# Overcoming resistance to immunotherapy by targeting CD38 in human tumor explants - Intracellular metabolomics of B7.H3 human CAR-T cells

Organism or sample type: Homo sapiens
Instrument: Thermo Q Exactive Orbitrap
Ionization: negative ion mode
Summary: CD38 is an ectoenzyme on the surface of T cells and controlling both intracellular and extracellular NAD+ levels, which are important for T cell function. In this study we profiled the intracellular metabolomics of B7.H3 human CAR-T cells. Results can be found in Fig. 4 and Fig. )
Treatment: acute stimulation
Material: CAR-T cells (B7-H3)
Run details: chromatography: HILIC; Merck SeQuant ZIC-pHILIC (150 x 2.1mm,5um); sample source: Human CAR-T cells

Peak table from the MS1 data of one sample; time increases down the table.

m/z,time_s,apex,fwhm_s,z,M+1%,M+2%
361.007,527,9.0e5,10,-,-,-
275.040,527,8.6e5,10,-,-,-
291.083,527,7.6e5,8,-,-,-
237.061,527,6.9e5,8,-,-,-
130.014,527,6.3e5,13,-,-,-
116.035,527,5.3e5,16,-,-,-
244.022,527,5.2e5,13,-,-,-
329.922,527,5.1e5,17,-,-,-
216.051,527,4.7e5,7,-,-,-
230.066,527,4.5e5,17,-,-,-
203.014,527,4.0e5,8,-,-,-
257.924,527,3.8e5,14,-,-,-
74.025,527,3.5e5,8,-,-,-
275.053,527,3.5e5,10,-,-,-
164.839,527,3.4e5,6,-,-,-
329.152,527,3.4e5,9,-,-,-
407.989,527,3.0e5,6,-,-,-
310.970,527,2.6e5,8,-,-,-
409.025,527,2.6e5,15,-,-,-
175.013,527,2.4e5,5,-,-,-
302.051,527,1.9e5,9,-,-,-
152.872,527,1.8e5,6,-,-,-
242.961,527,1.8e5,13,-,-,-
241.035,527,1.8e5,30,-,-,-
199.072,527,1.5e5,7,-,-,-
201.040,528,1.3e6,10,-,-,-
367.105,528,1.1e6,5,-,-,-
378.072,528,1.1e6,10,-,-,-
243.062,528,9.8e5,6,-,-,-
208.985,528,9.3e5,24,-,-,-
323.078,528,9.3e5,7,-,-,-
259.045,528,9.2e5,28,-,-,-
114.019,528,9.1e5,7,-,-,-
159.029,528,8.8e5,21,-,-,-
277.056,528,8.8e5,14,-,-,-
275.088,528,8.8e5,15,-,-,-
170.833,528,8.2e5,7,-,-,-
351.121,528,8.2e5,6,-,-,-
350.077,528,8.0e5,6,-,-,-
144.030,528,7.2e5,13,-,-,-
